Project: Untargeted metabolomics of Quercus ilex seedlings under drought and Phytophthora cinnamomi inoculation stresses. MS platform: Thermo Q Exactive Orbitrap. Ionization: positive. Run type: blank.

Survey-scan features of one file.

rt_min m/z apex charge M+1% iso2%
12.73 239.161 8.5e5 - - -
12.73 120.056 8.3e5 - - -
12.73 103.131 8.1e5 - - -
12.73 211.094 7.9e5 - - -
12.73 171.062 5.8e5 - - -
12.73 222.929 4.9e5 - - -
12.73 227.969 4.1e5 - - -
12.73 187.057 3.5e5 - - -
12.73 350.892 1.7e6 - - -
12.73 356.857 6.7e5 - - -
12.73 227.125 6.2e5 - - -
12.73 262.992 4.7e5 - - -
12.73 120.994 4.2e5 - - -
12.74 75.100 1.0e6 - - -
12.74 560.871 9.4e5 - - -
12.74 327.177 7.1e5 - - -
12.74 242.925 5.4e5 - - -
12.74 241.029 5.3e5 - - -
12.74 180.033 4.3e5 - - -
12.74 71.988 4.2e5 - - -
12.74 204.976 4.0e5 - - -
12.74 174.081 3.6e5 - - -
12.74 164.128 5.8e5 - - -
12.74 104.107 4.5e5 - - -
12.74 227.088 4.2e5 - - -
12.74 173.961 3.9e5 - - -
12.75 373.205 7.3e5 - - -
12.75 255.120 5.9e5 - - -
12.75 171.074 5.8e5 - - -
12.75 142.159 5.0e5 - - -
12.75 403.191 4.7e5 - - -
12.75 223.094 4.5e5 - - -
12.75 331.209 7.8e5 - - -
12.75 244.901 6.4e5 - - -
12.75 136.969 6.2e5 - - -
12.75 124.937 5.8e5 - - -
12.75 529.461 5.7e5 - - -
12.76 551.443 1.9e6 1 41 -
12.76 116.990 1.1e6 - - -
12.76 197.115 5.1e5 - - -
12.76 143.068 5.0e5 - - -
12.76 220.967 4.1e5 - - -
12.76 185.106 4.1e5 - - -
12.76 227.954 6.7e5 - - -
12.77 133.029 1.1e6 - - -
12.77 567.417 6.2e5 - - -
12.77 130.055 3.6e5 - - -
12.78 136.035 9.3e5 - - -
12.78 206.987 6.5e5 - - -
12.78 167.065 5.4e5 - - -
12.78 164.001 4.8e5 - - -
12.78 231.964 4.6e5 - - -
12.78 174.061 2.3e6 - - -
12.78 217.032 6.2e5 - - -
12.78 237.109 5.8e5 - - -
12.78 80.049 5.0e5 - - -
12.78 202.946 4.6e5 - - -
12.78 374.858 4.5e5 - - -
12.78 133.041 4.0e5 - - -
12.78 224.950 3.5e5 - - -
12.79 252.960 1.9e6 - - -
12.79 284.889 6.2e5 - - -
12.79 306.871 4.8e5 - - -
12.79 172.036 3.9e5 - - -
12.79 164.990 5.2e5 - - -
12.80 168.995 2.0e6 - - -
12.80 133.961 4.3e5 - - -
12.80 87.960 3.4e5 - - -
12.80 572.854 3.3e5 - - -
12.81 201.119 1.2e6 - - -
12.81 133.040 1.1e6 - - -
12.81 167.068 3.9e5 - - -
12.81 204.976 3.5e5 - - -
12.81 134.081 4.8e5 - - -
12.81 369.128 4.7e5 - - -
12.81 229.141 4.7e5 - - -
12.81 257.136 4.0e5 - - -
12.81 140.995 3.9e5 - - -
12.82 566.837 4.3e5 - - -
12.82 355.281 4.3e5 - - -
12.82 143.035 1.7e6 - - -
12.82 269.097 1.5e6 - - -
12.82 278.923 1.0e6 - - -
12.82 177.957 4.6e5 - - -
12.82 241.177 4.4e5 - - -
12.83 240.925 5.5e5 - - -
12.83 221.938 4.0e5 - - -
12.83 430.862 1.1e6 - - -
12.83 331.209 3.8e5 - - -
12.84 133.029 1.1e6 - - -
12.84 110.008 1.5e6 - - -
12.84 189.043 4.2e5 - - -
12.85 155.001 4.9e5 - - -
12.85 193.008 4.7e5 - - -
12.85 128.143 4.6e5 - - -
12.85 622.841 4.0e5 - - -
12.85 193.083 5.9e5 - - -
12.85 153.079 3.2e5 - - -
12.86 90.091 3.8e5 - - -
12.86 436.879 8.2e5 - - -
12.86 254.899 4.9e5 - - -
12.86 969.738 3.8e5 - - -
12.87 106.040 8.7e5 - - -
12.87 927.692 6.8e5 - - -
12.87 403.191 4.1e5 - - -
12.87 108.081 2.4e6 - - -
12.87 226.900 1.4e6 - - -
12.87 211.130 1.3e6 - - -
12.87 153.948 4.6e5 - - -
12.88 201.073 6.6e5 - - -
12.88 217.068 4.5e5 - - -
12.88 223.094 4.3e5 - - -
12.88 241.029 4.2e5 - - -
12.88 322.887 4.2e5 - - -
12.88 122.081 4.0e5 - - -
12.88 219.174 3.4e5 - - -
12.88 141.088 1.7e6 - - -
12.88 147.050 1.1e6 - - -
12.88 209.078 5.2e5 - - -
12.88 262.992 4.3e5 - - -
12.88 140.961 3.8e5 - - -
12.89 262.907 1.4e6 - - -
12.89 120.019 5.5e5 - - -
12.89 271.151 5.2e5 - - -
12.89 227.969 4.5e5 - - -
12.89 164.001 4.0e5 - - -
12.90 185.006 1.5e6 - - -
12.90 128.019 4.8e5 - - -
12.90 123.099 4.0e5 - - -
12.90 153.043 1.4e6 - - -
12.90 346.859 4.7e5 - - -
12.90 502.839 3.5e5 - - -
12.91 281.048 2.1e6 - - -
12.91 171.099 1.7e6 - - -
12.91 318.118 4.4e5 - - -
12.91 353.245 5.6e5 - - -
12.92 133.040 9.9e5 - - -
12.92 127.073 6.1e5 - - -
12.92 150.127 4.6e5 - - -
12.92 144.032 2.1e6 - - -
12.92 201.099 1.1e6 - - -
12.92 331.208 6.2e5 - - -
12.92 128.068 4.2e5 - - -
12.92 337.234 3.9e5 - - -
12.92 316.211 3.6e5 - - -
12.93 236.983 5.2e5 - - -
12.93 76.047 5.2e5 - - -
12.93 928.694 4.5e5 - - -
12.93 225.999 4.1e5 - - -
12.93 199.130 1.7e6 - - -
12.93 355.281 5.5e5 - - -
12.93 87.029 4.5e5 - - -
12.93 90.091 3.9e5 - - -
12.94 272.906 2.3e6 - - -
12.94 162.030 7.4e5 - - -
12.94 197.115 5.8e5 - - -
12.94 339.236 4.0e5 - - -
12.94 289.925 3.9e5 - - -
12.94 487.359 3.4e5 - - -
12.94 259.094 4.7e5 - - -
12.94 210.018 3.4e5 - - -
12.95 247.102 9.4e5 - - -
12.95 199.094 7.5e5 - - -
12.95 331.158 3.9e5 - - -
12.95 340.893 1.3e6 - - -
12.95 153.052 5.3e5 - - -
12.95 334.876 4.7e5 - - -
12.95 185.106 4.6e5 - - -
12.95 492.832 4.4e5 - - -
12.95 227.088 3.7e5 - - -
12.96 591.495 7.7e5 - - -
12.96 424.845 6.6e5 - - -
12.96 185.958 5.3e5 - - -
12.96 282.905 2.2e6 - - -
12.96 294.888 1.5e6 - - -
12.96 133.040 9.9e5 - - -
12.96 143.068 4.9e5 - - -
12.96 89.115 4.3e5 - - -
12.96 124.937 4.0e5 - - -
12.97 133.030 8.5e5 - - -
12.97 209.114 7.2e5 - - -
12.97 198.985 5.9e5 - - -
12.97 269.135 5.3e5 - - -
12.97 172.036 4.9e5 - - -
12.97 324.877 7.0e5 - - -
12.97 185.078 6.7e5 - - -
12.97 256.889 5.2e5 - - -
12.98 201.099 1.1e6 - - -
12.98 186.118 8.1e5 - - -
12.98 201.987 5.6e5 - - -
12.99 408.880 4.1e5 - - -
12.99 122.081 3.7e5 - - -
12.99 217.982 9.6e5 - - -
12.99 227.075 5.3e5 - - -
13.00 372.881 9.8e5 - - -
13.00 479.261 7.8e5 - - -
13.00 233.087 7.0e5 - - -
13.00 184.102 5.4e5 - - -
13.01 298.915 1.4e6 - - -
13.01 118.982 1.4e6 - - -
